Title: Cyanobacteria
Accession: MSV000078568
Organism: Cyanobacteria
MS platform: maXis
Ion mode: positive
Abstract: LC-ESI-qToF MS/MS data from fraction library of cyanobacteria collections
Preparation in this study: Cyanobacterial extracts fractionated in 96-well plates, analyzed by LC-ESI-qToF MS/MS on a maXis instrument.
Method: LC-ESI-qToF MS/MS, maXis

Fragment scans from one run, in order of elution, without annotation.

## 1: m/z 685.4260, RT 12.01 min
weak: 682.4337, 630.5363, 628.5479, 624.4126, 440.1896, 285.3153, 260.2384
medium: 681.4622, 664.4521, 598.3329, 336.1293, 265.1136
strong: 683.4340
very strong: 685.4343

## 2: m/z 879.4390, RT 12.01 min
medium: 877.6389, 475.1078
strong: 814.4547, 813.4675, 775.5395, 584.2582, 583.2512, 555.2223, 471.1012, 345.0215, 217.1063
very strong: 879.4507, 812.4594, 811.4597

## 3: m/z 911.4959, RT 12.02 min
medium: 909.6569, 908.6631, 908.5521, 907.8497, 686.5404, 519.2914, 496.5704, 495.5750, 474.4012
strong: 777.5359, 776.5369, 497.3081, 494.5636
very strong: 775.5353

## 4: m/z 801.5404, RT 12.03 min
medium: 799.6226, 799.4884, 798.5938, 737.5161, 520.2982, 494.5703, 477.3573, 385.2303, 311.2897, 156.1398
strong: 523.3248, 519.2955, 136.1107
very strong: 801.5513

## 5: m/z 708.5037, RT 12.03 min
medium: 705.5062, 608.3859, 554.3584, 440.2162, 439.2104, 371.1535, 286.0487
strong: 607.3949, 496.2689
very strong: 708.5107, 664.4576, 663.4556, 551.3251, 495.2655

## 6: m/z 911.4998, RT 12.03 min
medium: 909.7258, 908.5533, 865.5177, 852.8635, 777.5344, 519.2880, 279.2025
strong: 909.6572, 498.3017, 497.3077, 495.5713, 494.5684
very strong: 776.5384, 775.5346

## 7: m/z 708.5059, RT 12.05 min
medium: 665.4647, 608.3997, 497.2784, 441.2098, 440.2065
strong: 664.4575, 607.3921, 552.3331, 551.3279, 496.2677, 439.2047
very strong: 708.5115, 663.4539, 495.2671

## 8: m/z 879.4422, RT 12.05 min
medium: 814.4561, 585.2367, 584.2556, 555.2333, 345.0224, 270.9897, 218.1093, 213.1375
strong: 813.4703, 812.4641, 583.2527
very strong: 879.4496, 811.4614, 217.1054

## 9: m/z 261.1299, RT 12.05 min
weak: 259.2187, 109.0739
medium: 259.1244, 240.2023
very strong: 261.1328

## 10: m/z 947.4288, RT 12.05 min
medium: 902.4295, 901.4343, 881.4704, 880.4481, 879.4493, 584.2601, 583.2531, 441.3011, 345.0231, 232.9443
strong: 947.4397, 813.4604
very strong: 812.4694, 811.4631

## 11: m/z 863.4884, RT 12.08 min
medium: 861.4632, 860.5430, 775.5312, 608.2513, 607.3913, 607.2534, 584.2458, 494.5551, 441.2991
strong: 860.1231, 859.5383, 583.2504, 201.0783
very strong: 863.4946

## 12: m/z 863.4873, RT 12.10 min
medium: 861.5700, 861.4721, 860.6374, 859.5384, 844.2365, 829.6464, 607.2499, 527.3291, 226.9464
strong: 860.5432, 608.2504, 583.2515, 201.0748
very strong: 863.4890

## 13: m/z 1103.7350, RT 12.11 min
medium: 811.4700, 726.4746, 687.4429, 445.3046, 443.2957, 442.3063, 442.2619, 439.5098
strong: 1103.7480, 812.4721, 686.4415, 441.3039, 441.2557
very strong: 685.4384

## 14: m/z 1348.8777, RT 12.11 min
weak: 880.4560, 544.0988, 226.9554
medium: 1348.8893, 1325.7158, 1303.4056, 1092.0908, 811.4586, 687.5396, 687.4396, 687.3726, 609.4091
very strong: 686.4406, 685.4348

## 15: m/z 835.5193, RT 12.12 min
weak: 833.5263, 832.6339, 686.4438, 637.4124, 313.2661, 303.2707, 295.3136, 171.1556
medium: 685.4367, 555.2097, 226.9509, 175.1227, 174.0848
very strong: 173.0798

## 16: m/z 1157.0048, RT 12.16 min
medium: 1153.2590, 879.4280, 834.4830, 812.4642, 811.4848, 811.4459, 731.4960, 647.4973, 499.3152, 493.5771
strong: 1154.2673, 813.4512
very strong: 495.5692, 494.5649

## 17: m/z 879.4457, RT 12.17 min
medium: 876.7238, 825.5336, 584.2474, 583.2531, 556.2241, 555.2215, 473.1005, 471.0965, 218.1111
strong: 813.4670, 812.4637
very strong: 879.4473, 811.4604, 217.1056

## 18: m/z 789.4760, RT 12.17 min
medium: 787.4483, 786.0397, 664.4442, 564.4725, 551.2490, 354.2548, 313.2745, 226.9587, 125.1059, 122.0984
strong: 563.4627, 325.2342, 130.1590
very strong: 789.4796

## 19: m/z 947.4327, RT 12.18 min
medium: 943.7457, 556.2237, 555.2247, 270.9850
strong: 947.4389, 902.4343, 901.4305, 880.4459, 879.4482, 813.4641, 583.2551, 441.3047
very strong: 812.4644, 811.4639

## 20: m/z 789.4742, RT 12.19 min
medium: 787.6555, 786.5229, 705.5046, 552.2519, 353.2624, 314.2676, 313.2690, 249.0102, 130.1574, 126.1163, 122.0965
strong: 564.4639
very strong: 789.4763, 563.4645

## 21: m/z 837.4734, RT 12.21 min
medium: 702.8491, 313.2704, 228.9613, 175.1238
strong: 835.6380, 833.6575, 615.4942, 611.2850, 583.2521, 555.2250, 226.9560, 173.0786, 158.9644
very strong: 837.4730

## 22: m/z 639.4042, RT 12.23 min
medium: 576.3878, 569.3046, 439.8533, 395.1857, 359.2160, 311.2953, 283.2557, 283.1705, 239.1200, 227.9570, 199.0919, 158.9642
strong: 637.4080
very strong: 639.4066

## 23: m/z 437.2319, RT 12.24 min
medium: 435.2751, 435.2160, 390.2627, 372.1729, 371.1583, 351.1523, 345.2016, 301.1776, 251.0611, 189.1942, 176.0786, 167.0065, 135.0060
very strong: 437.2375

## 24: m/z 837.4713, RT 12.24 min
medium: 771.1049, 637.3972, 616.4868, 566.8843, 498.9005, 430.9203, 417.2097, 377.2637, 300.9647, 226.9512, 136.1155
strong: 615.4955, 583.2539
very strong: 837.4766

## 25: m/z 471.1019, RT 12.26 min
medium: 469.3813, 469.2769, 469.2115, 468.7927, 354.3323, 289.2872, 265.9658, 226.9547, 197.9740, 173.0796, 172.1146, 150.1325
strong: 468.3064
very strong: 471.1072

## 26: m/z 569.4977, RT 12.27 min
medium: 567.3822, 530.5384, 511.5569, 311.3063, 294.9361, 265.9625, 254.2869, 230.9292, 158.9664
strong: 567.6189, 566.6163, 362.9271, 226.9516
very strong: 569.5026

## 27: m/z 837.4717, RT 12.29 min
medium: 833.6345, 702.8632, 616.4887, 582.2430, 564.4713, 377.2649, 358.2515, 257.0822, 237.2227, 226.9489, 176.1415
strong: 615.4921, 583.2521
very strong: 837.4761

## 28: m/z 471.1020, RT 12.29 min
medium: 469.2591, 323.2932, 270.9792, 265.9647, 231.0795, 203.0666, 198.1273, 129.9862, 116.0522
strong: 469.3824, 469.3233, 469.2896, 172.1151
very strong: 471.1038

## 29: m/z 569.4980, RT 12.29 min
medium: 567.6182, 567.3630, 567.3116, 523.4973, 430.9139, 158.9684
strong: 566.6211, 566.6138, 530.5223, 362.9252, 294.9358, 282.3169, 226.9499
very strong: 569.5000

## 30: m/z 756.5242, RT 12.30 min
medium: 754.5234, 753.5139, 752.4840, 709.4682, 658.3754, 641.3403, 619.3835, 613.4120, 606.6360, 573.8926, 494.5848, 338.2244, 226.9461
very strong: 756.5259

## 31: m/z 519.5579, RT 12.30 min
strong: 517.3795, 517.2465, 385.1809, 330.8431, 296.1685, 295.3029, 284.9342, 270.3166, 268.2958, 264.2771, 256.2599, 240.2720, 123.1138
very strong: 519.5531

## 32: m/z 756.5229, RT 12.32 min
medium: 751.5703, 720.3669, 689.5210, 620.5322, 616.7418, 554.9492, 336.1747, 315.1851, 263.0783, 244.1607, 243.9425, 219.0966, 195.0671
very strong: 756.5173

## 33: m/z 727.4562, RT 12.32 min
medium: 710.4164, 709.6160, 698.4725, 688.4370, 687.4270, 593.8169, 371.1645, 362.9223, 352.2927, 231.1952, 200.9542
very strong: 727.4582, 686.4352, 685.4330

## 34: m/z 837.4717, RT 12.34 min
medium: 833.6393, 703.8599, 362.9190, 230.9909
strong: 835.6532, 634.8906, 616.5230, 615.4943, 609.2594, 583.2574, 566.8915, 226.9517, 173.0816
very strong: 837.4796

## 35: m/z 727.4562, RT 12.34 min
medium: 725.4559, 706.4961, 686.6125, 521.9348, 494.5747, 398.8383, 352.8847, 234.0811, 200.9637, 122.0944
strong: 687.4412, 686.4370
very strong: 727.4631, 685.4369

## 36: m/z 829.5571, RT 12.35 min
medium: 827.5302, 827.4559, 826.5604, 826.4800, 825.5588, 783.6083, 749.5911, 539.2565, 452.5165, 385.2449, 293.1422
strong: 827.6669, 827.6261
very strong: 829.5603

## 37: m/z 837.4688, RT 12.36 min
medium: 835.6362, 702.8589, 616.4998, 584.2610, 583.2515, 581.2351, 579.2856, 566.8948, 430.9062, 226.9543, 173.0792
strong: 835.5688, 615.4943
very strong: 837.4778

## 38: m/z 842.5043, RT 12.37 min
strong: 838.4807, 775.5405, 567.8953, 518.2538, 517.2524, 377.2711, 353.2683, 248.9986, 226.9544, 158.9637
very strong: 839.4805, 616.4990, 615.4989, 603.2972

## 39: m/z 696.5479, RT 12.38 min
weak: 693.5597, 693.4025, 692.5157, 669.5576, 668.5590, 515.8859, 465.3156, 311.2959, 208.9615
medium: 694.4816, 693.4876, 678.5778, 558.4839
very strong: 696.5546

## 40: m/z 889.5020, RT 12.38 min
strong: 887.6447, 886.5583, 885.5618, 609.2616, 608.2662, 591.2664, 583.2552, 575.2498, 550.2719, 515.2375, 467.8898, 207.1136
very strong: 889.5088, 887.5695

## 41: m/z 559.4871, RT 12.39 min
medium: 555.4689, 361.2423, 226.0671, 125.1049
strong: 557.4966, 557.4283, 539.5165, 529.8195, 515.3115, 364.1862, 279.1960, 258.1216, 223.0976
very strong: 559.4935

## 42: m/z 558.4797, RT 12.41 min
medium: 556.3740, 555.5076, 555.3079, 554.3809, 550.4764, 521.7671, 484.2446, 305.1664, 279.1978, 256.9687, 194.1523, 158.9587, 130.1593
very strong: 558.4857

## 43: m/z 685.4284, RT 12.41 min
medium: 628.9893, 473.1280, 447.9031, 390.2400, 347.2310, 247.0961, 226.9579, 158.9633, 150.1250, 129.9846
strong: 683.5992, 619.5225
very strong: 685.4344, 683.4354

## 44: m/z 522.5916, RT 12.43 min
weak: 520.8225, 520.3170, 519.8660, 481.5103, 480.5137, 455.2667, 434.2378, 382.3310, 270.3118, 268.3047, 226.9566
medium: 520.5696, 519.5570
very strong: 522.5967

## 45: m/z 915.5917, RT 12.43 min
medium: 911.1847, 851.4947, 811.4691, 687.3896, 660.3591, 409.0234, 227.0045, 217.1122
strong: 659.3569, 495.5693, 494.5663, 226.9500, 122.0992
very strong: 915.5956

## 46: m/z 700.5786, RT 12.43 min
medium: 697.4543, 696.5458, 666.3625, 284.0773, 132.9916
strong: 698.9940, 698.5135, 697.5546, 697.4041, 566.8869, 430.9136, 226.9508, 158.9671
very strong: 700.5833

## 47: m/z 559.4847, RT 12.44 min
strong: 557.9104, 539.8268, 529.3439, 469.3201, 330.8431, 326.8827, 270.9835, 248.0922, 150.1233, 130.1564, 80.0680
very strong: 559.4852, 557.4862, 279.1923

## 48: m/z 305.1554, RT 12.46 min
weak: 303.1942, 303.1403
medium: 303.2316, 303.1611, 285.1754, 208.1721, 150.8363, 109.0287, 91.0581
strong: 303.1005
very strong: 305.1588

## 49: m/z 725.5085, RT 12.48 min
medium: 723.5316, 723.4731, 723.3604, 686.4388, 660.5885, 499.3114, 498.3210, 497.3087, 471.2871, 470.2811, 226.9535
strong: 685.4383, 469.2738
very strong: 725.5177

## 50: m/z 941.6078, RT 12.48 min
medium: 939.7348, 939.4509, 659.3695, 523.6007, 498.8881, 494.5660, 430.9066, 362.9406, 329.2318, 128.9571
strong: 770.8679, 522.5999, 226.9534
very strong: 941.6168

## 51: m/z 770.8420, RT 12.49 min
strong: 768.6426, 702.8610, 700.5818, 566.9498, 498.9048, 444.2693, 421.2604, 362.9287, 304.1634, 235.1269
very strong: 566.8929, 430.9178, 226.9528, 158.9648

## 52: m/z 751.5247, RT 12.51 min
medium: 749.5967, 748.6199, 709.3845, 555.1962, 524.3258, 523.3214, 471.2719, 470.2891, 430.9058, 283.1552, 265.9665, 226.9569
strong: 469.2816
very strong: 751.5297
